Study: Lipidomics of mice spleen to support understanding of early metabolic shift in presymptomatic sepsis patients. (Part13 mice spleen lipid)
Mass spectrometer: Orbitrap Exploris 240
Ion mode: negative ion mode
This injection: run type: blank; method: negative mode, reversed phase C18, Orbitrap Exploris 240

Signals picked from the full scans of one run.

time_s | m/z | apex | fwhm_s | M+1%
121 | 550.799 | 4.6e4 | 11 | -
121 | 719.091 | 4.3e4 | 3 | -
121 | 685.003 | 4.0e4 | 3 | -
121 | 722.009 | 3.5e4 | 3 | -
121 | 222.811 | 2.7e4 | 31 | -
121 | 745.138 | 2.5e4 | 21 | -
122 | 683.006 | 4.5e4 | 5 | -
122 | 684.006 | 4.3e4 | 3 | -
122 | 658.004 | 3.8e4 | 4 | -
122 | 343.910 | 3.1e4 | 44 | -
122 | 381.859 | 2.4e4 | 14 | -
122 | 225.025 | 3.4e4 | 10 | -
123 | 507.801 | 3.1e4 | 9 | -
123 | 548.852 | 2.6e4 | 9 | -
123 | 320.849 | 2.5e4 | 21 | -
123 | 625.803 | 2.5e4 | 26 | -
124 | 716.778 | 3.9e4 | 40 | -
124 | 573.790 | 2.6e4 | 5 | -
124 | 315.075 | 2.5e4 | 29 | -
124 | 595.122 | 2.5e4 | 13 | -
124 | 314.735 | 2.4e4 | 6 | -
126 | 622.790 | 3.3e4 | 51 | -
127 | 225.799 | 5.4e4 | 7 | -
127 | 361.889 | 4.9e4 | 13 | -
127 | 488.828 | 3.8e4 | 7 | -
127 | 655.977 | 3.4e4 | 3 | -
127 | 229.882 | 2.8e4 | 6 | -
128 | 706.758 | 3.1e4 | 69 | -
128 | 222.028 | 3.0e4 | 37 | -
128 | 420.068 | 2.6e4 | 3 | -
128 | 201.822 | 2.5e4 | 25 | -
128 | 440.909 | 2.3e4 | 8 | -
130 | 274.960 | 5.3e4 | 19 | -
130 | 804.197 | 2.7e4 | 51 | -
130 | 458.129 | 4.2e4 | 5 | -
130 | 495.108 | 3.6e4 | 7 | -
130 | 324.942 | 3.0e4 | 13 | -
130 | 445.238 | 2.8e4 | 3 | -
130 | 250.847 | 2.3e4 | 15 | -
131 | 513.117 | 3.1e4 | 3 | -
131 | 515.115 | 2.8e4 | 7 | -
131 | 690.778 | 2.5e4 | 12 | -
131 | 464.163 | 2.4e4 | 3 | -
131 | 238.874 | 2.4e4 | 21 | -
132 | 573.789 | 2.4e4 | 12 | -
132 | 566.774 | 2.7e4 | 19 | -
132 | 275.906 | 2.6e4 | 39 | -
132 | 355.028 | 2.4e4 | 9 | -
134 | 301.863 | 2.7e4 | 11 | -
134 | 208.936 | 2.6e4 | 12 | -
134 | 362.934 | 2.4e4 | 13 | -
135 | 508.816 | 3.6e4 | 11 | -
135 | 307.856 | 2.8e4 | 12 | -
138 | 315.075 | 2.9e4 | 4 | -
138 | 281.854 | 2.3e4 | 17 | -
138 | 310.858 | 4.8e4 | 153 | -
140 | 680.757 | 2.8e4 | 38 | -
140 | 466.162 | 2.6e4 | 6 | -
140 | 462.116 | 2.7e4 | 86 | -
140 | 249.837 | 2.3e4 | 12 | -
141 | 774.039 | 2.8e4 | 9 | 61
141 | 379.936 | 2.7e4 | 27 | -
142 | 774.809 | 2.8e4 | 10 | -
142 | 622.856 | 2.7e4 | 19 | -
142 | 405.863 | 2.4e4 | 35 | -
142 | 284.950 | 2.4e4 | 25 | -
142 | 755.116 | 3.6e4 | 4 | -
143 | 319.889 | 3.5e4 | 58 | -
143 | 227.493 | 2.8e4 | 72 | -
143 | 578.086 | 2.5e4 | 28 | -
143 | 410.812 | 2.4e4 | 43 | -
144 | 625.984 | 4.9e4 | 6 | 48
144 | 615.955 | 4.9e4 | 7 | 42
144 | 650.791 | 3.2e4 | 7 | -
145 | 635.759 | 3.1e4 | 64 | -
145 | 359.871 | 2.6e4 | 24 | -
145 | 447.972 | 2.5e4 | 53 | -
146 | 805.197 | 2.7e4 | 17 | -
148 | 299.259 | 2.7e4 | 5 | -
149 | 294.954 | 2.4e4 | 30 | -
150 | 342.051 | 4.7e4 | 30 | -
150 | 306.919 | 2.4e4 | 28 | -
150 | 799.142 | 2.3e4 | 21 | -
151 | 371.901 | 2.6e4 | 50 | -
151 | 506.132 | 2.4e4 | 34 | -
152 | 492.831 | 3.1e4 | 41 | -
152 | 250.847 | 2.6e4 | 16 | -
152 | 670.029 | 2.4e4 | 12 | -
153 | 437.814 | 3.0e4 | 13 | -
154 | 368.889 | 2.4e4 | 9 | -
154 | 277.821 | 2.3e4 | 31 | -
155 | 603.810 | 2.7e4 | 12 | -
155 | 644.851 | 2.7e4 | 16 | -
156 | 254.924 | 2.3e4 | 11 | -
156 | 607.060 | 2.7e4 | 4 | -
156 | 453.858 | 2.4e4 | 18 | -
156 | 748.744 | 2.4e4 | 9 | -
157 | 744.048 | 2.6e4 | 14 | -
157 | 690.779 | 2.4e4 | 15 | -
158 | 281.854 | 2.5e4 | 8 | -
158 | 224.803 | 2.5e4 | 17 | -
158 | 541.839 | 2.4e4 | 13 | -
160 | 208.936 | 2.5e4 | 14 | -
160 | 361.889 | 2.4e4 | 19 | -
160 | 354.914 | 2.4e4 | 5 | -
161 | 576.802 | 4.2e4 | 42 | -
161 | 590.835 | 2.4e4 | 18 | -
162 | 680.758 | 2.4e4 | 5 | -
162 | 836.778 | 2.3e4 | 13 | -
163 | 637.768 | 2.7e4 | 7 | -
163 | 578.086 | 2.5e4 | 13 | -
164 | 281.854 | 2.8e4 | 41 | -
165 | 458.861 | 2.8e4 | 70 | -
165 | 213.871 | 2.5e4 | 27 | -
165 | 479.800 | 2.5e4 | 8 | -
165 | 511.962 | 2.5e4 | 30 | -
167 | 628.807 | 2.6e4 | 47 | -
167 | 315.075 | 2.3e4 | 7 | -
168 | 506.133 | 2.4e4 | 10 | -
169 | 381.280 | 4.2e4 | 3 | -
170 | 368.889 | 3.2e4 | 11 | -
170 | 588.819 | 3.0e4 | 23 | -
170 | 318.852 | 2.5e4 | 15 | -
170 | 379.936 | 2.3e4 | 13 | -
170 | 212.929 | 2.5e4 | 34 | -
170 | 680.756 | 2.5e4 | 10 | -
170 | 437.814 | 2.5e4 | 13 | -
171 | 214.880 | 2.5e4 | 21 | -
172 | 595.122 | 2.3e4 | 19 | -
173 | 508.817 | 3.2e4 | 15 | -
173 | 336.930 | 3.1e4 | 7 | -
174 | 275.879 | 2.4e4 | 17 | -
174 | 587.979 | 2.3e4 | 9 | -
174 | 573.789 | 3.0e4 | 27 | -
174 | 304.925 | 2.4e4 | 17 | -
175 | 589.833 | 3.0e4 | 18 | -
175 | 212.882 | 2.7e4 | 21 | -
175 | 742.052 | 2.6e4 | 4 | -
175 | 755.761 | 2.6e4 | 7 | -
176 | 655.159 | 4.7e4 | 10 | 56
176 | 757.025 | 4.6e4 | 5 | -
176 | 315.075 | 3.3e4 | 7 | -
176 | 324.942 | 2.6e4 | 25 | -
176 | 671.796 | 2.5e4 | 11 | -
176 | 769.131 | 2.5e4 | 3 | -
176 | 745.137 | 2.4e4 | 10 | -
176 | 443.831 | 2.3e4 | 20 | -
176 | 759.022 | 3.3e4 | 5 | -
176 | 794.030 | 3.0e4 | 5 | -
176 | 201.822 | 2.4e4 | 39 | -
177 | 812.033 | 2.6e4 | 9 | -
178 | 223.848 | 2.3e4 | 52 | -
180 | 241.882 | 2.6e4 | 18 | -
182 | 246.852 | 3.6e4 | 11 | -
182 | 500.141 | 3.0e4 | 73 | -
182 | 518.142 | 2.9e4 | 4 | -
182 | 374.132 | 2.7e4 | 5 | -
182 | 355.158 | 5.3e4 | 4 | -
182 | 248.849 | 4.1e4 | 7 | -
182 | 476.085 | 3.6e4 | 5 | -
182 | 384.875 | 2.3e4 | 19 | -
183 | 428.100 | 5.2e4 | 5 | -
183 | 467.189 | 4.6e4 | 4 | -
183 | 414.079 | 3.2e4 | 5 | -
183 | 293.884 | 3.0e4 | 12 | -
183 | 244.849 | 2.6e4 | 73 | -
184 | 299.919 | 4.1e4 | 3 | -
184 | 307.856 | 4.0e4 | 18 | -
184 | 277.184 | 3.7e4 | 23 | -
184 | 478.083 | 3.2e4 | 3 | -
184 | 367.906 | 3.1e4 | 3 | -
184 | 306.909 | 2.6e4 | 6 | -
184 | 238.858 | 2.4e4 | 29 | -
186 | 877.214 | 3.0e4 | 17 | -
186 | 300.003 | 2.6e4 | 36 | -
187 | 309.174 | 3.2e4 | 38 | -
188 | 666.060 | 2.7e4 | 13 | -
188 | 804.198 | 2.5e4 | 31 | -
188 | 212.929 | 3.3e4 | 23 | -
188 | 265.887 | 2.8e4 | 45 | -
188 | 628.806 | 2.3e4 | 8 | -
189 | 298.156 | 2.7e4 | 46 | -
189 | 737.016 | 2.5e4 | 19 | -
189 | 272.959 | 2.5e4 | 43 | -
190 | 486.160 | 4.9e4 | 3 | -
190 | 541.149 | 4.4e4 | 4 | -
190 | 514.164 | 4.3e4 | 47 | -
190 | 543.145 | 3.6e4 | 3 | -
190 | 546.136 | 3.3e4 | 3 | -
190 | 505.172 | 2.7e4 | 3 | -
190 | 544.141 | 2.3e4 | 4 | -
190 | 216.781 | 2.3e4 | 19 | -
190 | 492.194 | 4.9e4 | 4 | -
190 | 273.918 | 3.4e4 | 98 | -
190 | 466.161 | 2.7e4 | 34 | -
191 | 323.900 | 5.6e4 | 6 | -
191 | 227.796 | 5.1e4 | 10 | -
191 | 281.950 | 4.5e4 | 5 | -
191 | 323.997 | 4.4e4 | 5 | -
191 | 410.812 | 4.2e4 | 13 | -
